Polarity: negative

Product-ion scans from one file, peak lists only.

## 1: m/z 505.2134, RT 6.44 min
Product m/z, RA
489.218, 1.00
490.221, 0.36
491.224, 0.07

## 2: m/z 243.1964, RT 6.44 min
Product m/z, RA
243.197, 1.00

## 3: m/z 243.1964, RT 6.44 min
Product m/z, RA
197.191, 0.60
243.197, 1.00

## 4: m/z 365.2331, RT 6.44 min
Product m/z, RA
72.993, 1.00
365.234, 0.13

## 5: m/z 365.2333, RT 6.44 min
Product m/z, RA
72.993, 1.00
365.234, 0.52

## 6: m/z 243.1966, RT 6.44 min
Product m/z, RA
197.191, 0.32
243.197, 1.00

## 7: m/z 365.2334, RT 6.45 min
Product m/z, RA
72.993, 1.00
365.234, 0.47

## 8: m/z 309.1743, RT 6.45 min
Product m/z, RA
309.174, 1.00

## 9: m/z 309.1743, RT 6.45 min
Product m/z, RA
96.960, 0.08
309.175, 1.00

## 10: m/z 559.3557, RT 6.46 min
Product m/z, RA
559.357, 1.00

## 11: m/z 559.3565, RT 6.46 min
Product m/z, RA
559.358, 1.00

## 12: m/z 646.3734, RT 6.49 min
Product m/z, RA
646.373, 1.00

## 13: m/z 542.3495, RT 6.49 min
Product m/z, RA
71.014, 0.17
114.020, 1.00
542.353, 0.26

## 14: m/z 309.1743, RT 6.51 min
Product m/z, RA
96.960, 0.16
309.175, 1.00

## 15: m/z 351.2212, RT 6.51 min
Product m/z, RA
351.221, 1.00

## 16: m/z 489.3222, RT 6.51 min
Product m/z, RA
489.322, 1.00

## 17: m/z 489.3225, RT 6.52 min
Product m/z, RA
279.234, 0.08
349.099, 0.17
355.263, 0.07
365.092, 0.09
377.093, 1.00
392.155, 0.11
419.140, 0.08
420.148, 0.20
446.162, 0.14
461.228, 0.07

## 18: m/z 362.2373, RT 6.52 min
Product m/z, RA
80.965, 0.42
362.238, 1.00

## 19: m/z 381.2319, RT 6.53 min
Product m/z, RA
112.986, 0.31
116.929, 0.08
257.212, 0.07
295.228, 0.12
297.244, 0.06
309.174, 0.14
311.169, 0.15
325.185, 0.06
339.254, 0.06
351.221, 1.00
352.225, 0.18
362.237, 0.16
365.233, 0.06
381.232, 0.08

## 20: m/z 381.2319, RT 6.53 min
Product m/z, RA
94.981, 0.15
381.232, 1.00

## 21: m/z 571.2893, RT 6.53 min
Product m/z, RA
571.290, 1.00

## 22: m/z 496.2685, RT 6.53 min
Product m/z, RA
496.269, 1.00

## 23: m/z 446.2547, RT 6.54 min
Product m/z, RA
446.255, 1.00

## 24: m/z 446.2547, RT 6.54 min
Product m/z, RA
301.217, 1.00

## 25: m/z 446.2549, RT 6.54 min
Product m/z, RA
301.217, 0.37
402.266, 0.30
446.250, 1.00

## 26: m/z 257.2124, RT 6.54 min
Product m/z, RA
59.014, 0.62
257.213, 1.00

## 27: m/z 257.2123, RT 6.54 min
Product m/z, RA
257.212, 1.00

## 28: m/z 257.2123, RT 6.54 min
Product m/z, RA
59.014, 1.00
257.213, 0.92

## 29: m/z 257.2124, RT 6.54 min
Product m/z, RA
59.014, 0.89
257.213, 1.00

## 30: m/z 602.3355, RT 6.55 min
Product m/z, RA
602.336, 1.00

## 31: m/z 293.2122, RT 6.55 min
Product m/z, RA
96.960, 1.00
293.213, 0.17

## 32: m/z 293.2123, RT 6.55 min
Product m/z, RA
257.212, 1.00
293.212, 0.59

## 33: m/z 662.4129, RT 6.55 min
Product m/z, RA
616.408, 1.00

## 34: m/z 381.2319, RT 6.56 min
Product m/z, RA
112.986, 0.43
116.929, 0.14
257.213, 0.16
293.213, 0.09
295.228, 0.22
299.259, 0.18
311.169, 0.13
313.239, 0.10
323.260, 0.13
325.185, 0.10
351.221, 1.00
352.225, 0.19
362.237, 0.14
381.232, 0.14

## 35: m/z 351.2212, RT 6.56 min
Product m/z, RA
94.981, 0.08
351.221, 1.00

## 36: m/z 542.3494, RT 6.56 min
Product m/z, RA
71.014, 0.17
114.020, 1.00
542.352, 0.43

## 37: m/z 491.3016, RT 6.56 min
Product m/z, RA
491.225, 1.00
491.301, 0.29

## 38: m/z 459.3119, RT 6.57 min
Product m/z, RA
97.030, 0.20
237.113, 0.18
459.319, 1.00

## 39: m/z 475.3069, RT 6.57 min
Product m/z, RA
279.233, 0.36
475.306, 1.00

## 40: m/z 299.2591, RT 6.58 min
Product m/z, RA
299.259, 1.00

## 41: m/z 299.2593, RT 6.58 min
Product m/z, RA
299.227, 0.04
299.259, 1.00

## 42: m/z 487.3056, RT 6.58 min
Product m/z, RA
487.271, 1.00

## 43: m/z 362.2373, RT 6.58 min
Product m/z, RA
80.965, 0.35
362.238, 1.00

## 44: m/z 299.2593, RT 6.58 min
Product m/z, RA
299.227, 0.04
299.260, 1.00

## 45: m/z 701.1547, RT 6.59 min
Product m/z, RA
112.986, 0.28
351.221, 0.32
459.312, 0.84
460.315, 0.27
566.347, 0.82
567.350, 0.25
571.289, 0.54
616.407, 0.31
652.384, 0.31
662.413, 0.51
686.427, 1.00
687.430, 0.38
688.422, 1.00
689.425, 0.36

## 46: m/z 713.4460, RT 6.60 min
Product m/z, RA
713.446, 1.00

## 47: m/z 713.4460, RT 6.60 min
Product m/z, RA
61.988, 1.00
279.233, 0.04
650.451, 0.03
713.449, 0.32

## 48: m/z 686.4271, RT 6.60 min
Product m/z, RA
686.427, 1.00

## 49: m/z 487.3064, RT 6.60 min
Product m/z, RA
487.275, 1.00

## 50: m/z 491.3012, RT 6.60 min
Product m/z, RA
491.306, 1.00

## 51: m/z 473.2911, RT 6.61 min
Product m/z, RA
317.212, 0.05
473.291, 1.00

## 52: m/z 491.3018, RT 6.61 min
Product m/z, RA
491.300, 1.00

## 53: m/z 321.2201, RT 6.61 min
Product m/z, RA
321.220, 1.00

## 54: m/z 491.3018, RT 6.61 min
Product m/z, RA
491.299, 1.00

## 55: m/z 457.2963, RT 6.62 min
Product m/z, RA
439.286, 0.18
457.297, 1.00

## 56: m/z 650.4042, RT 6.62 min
Product m/z, RA
650.404, 1.00

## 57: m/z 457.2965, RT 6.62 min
Product m/z, RA
439.286, 0.10
457.297, 1.00

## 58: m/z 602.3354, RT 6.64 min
Product m/z, RA
293.212, 0.18
602.335, 1.00

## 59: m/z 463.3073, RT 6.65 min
Product m/z, RA
459.312, 1.00
460.316, 0.31
463.307, 0.56

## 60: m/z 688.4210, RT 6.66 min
Product m/z, RA
688.421, 1.00

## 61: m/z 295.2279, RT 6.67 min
Product m/z, RA
293.212, 0.32
295.228, 1.00

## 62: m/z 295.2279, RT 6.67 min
Product m/z, RA
59.014, 0.41
295.228, 1.00

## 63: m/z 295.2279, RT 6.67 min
Product m/z, RA
59.014, 0.42
295.228, 1.00

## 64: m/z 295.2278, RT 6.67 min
Product m/z, RA
98.956, 0.09
295.228, 1.00

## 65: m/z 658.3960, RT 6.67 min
Product m/z, RA
658.396, 1.00

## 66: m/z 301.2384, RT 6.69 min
Product m/z, RA
297.243, 0.04
301.238, 1.00

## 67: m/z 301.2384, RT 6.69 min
Product m/z, RA
72.993, 0.35
301.239, 1.00

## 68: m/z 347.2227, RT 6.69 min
Product m/z, RA
347.223, 1.00

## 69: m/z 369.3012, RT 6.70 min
Product m/z, RA
59.014, 0.09
369.302, 1.00

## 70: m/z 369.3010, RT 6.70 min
Product m/z, RA
59.013, 0.24
78.959, 0.20
369.301, 1.00

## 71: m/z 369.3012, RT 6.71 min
Product m/z, RA
59.013, 0.08
369.302, 1.00

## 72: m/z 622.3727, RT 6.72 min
Product m/z, RA
477.323, 0.01
622.373, 1.00

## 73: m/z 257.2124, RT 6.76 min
Product m/z, RA
211.207, 0.29
257.213, 1.00

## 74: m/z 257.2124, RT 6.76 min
Product m/z, RA
211.207, 0.28
257.213, 1.00

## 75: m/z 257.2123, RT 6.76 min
Product m/z, RA
257.212, 1.00

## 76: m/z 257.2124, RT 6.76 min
Product m/z, RA
211.207, 0.28
257.212, 1.00

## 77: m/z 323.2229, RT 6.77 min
Product m/z, RA
279.233, 1.00
323.224, 0.77

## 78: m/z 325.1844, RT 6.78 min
Product m/z, RA
152.996, 0.05
325.185, 1.00

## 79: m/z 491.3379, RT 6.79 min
Product m/z, RA
445.334, 1.00

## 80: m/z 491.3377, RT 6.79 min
Product m/z, RA
491.338, 1.00

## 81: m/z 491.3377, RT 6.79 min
Product m/z, RA
491.301, 1.00

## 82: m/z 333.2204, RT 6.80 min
Product m/z, RA
333.220, 1.00

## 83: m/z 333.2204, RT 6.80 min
Product m/z, RA
333.209, 1.00

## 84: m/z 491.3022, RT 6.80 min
Product m/z, RA
295.228, 0.57
491.302, 1.00

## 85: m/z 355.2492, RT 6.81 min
Product m/z, RA
355.249, 1.00

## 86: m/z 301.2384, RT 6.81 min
Product m/z, RA
297.244, 0.37
301.239, 1.00

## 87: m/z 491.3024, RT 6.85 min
Product m/z, RA
447.312, 0.15
491.303, 1.00

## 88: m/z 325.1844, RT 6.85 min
Product m/z, RA
325.185, 1.00
325.254, 0.05

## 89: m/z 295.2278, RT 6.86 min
Product m/z, RA
295.228, 1.00

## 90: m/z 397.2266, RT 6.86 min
Product m/z, RA
397.227, 1.00

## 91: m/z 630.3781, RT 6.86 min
Product m/z, RA
630.378, 1.00
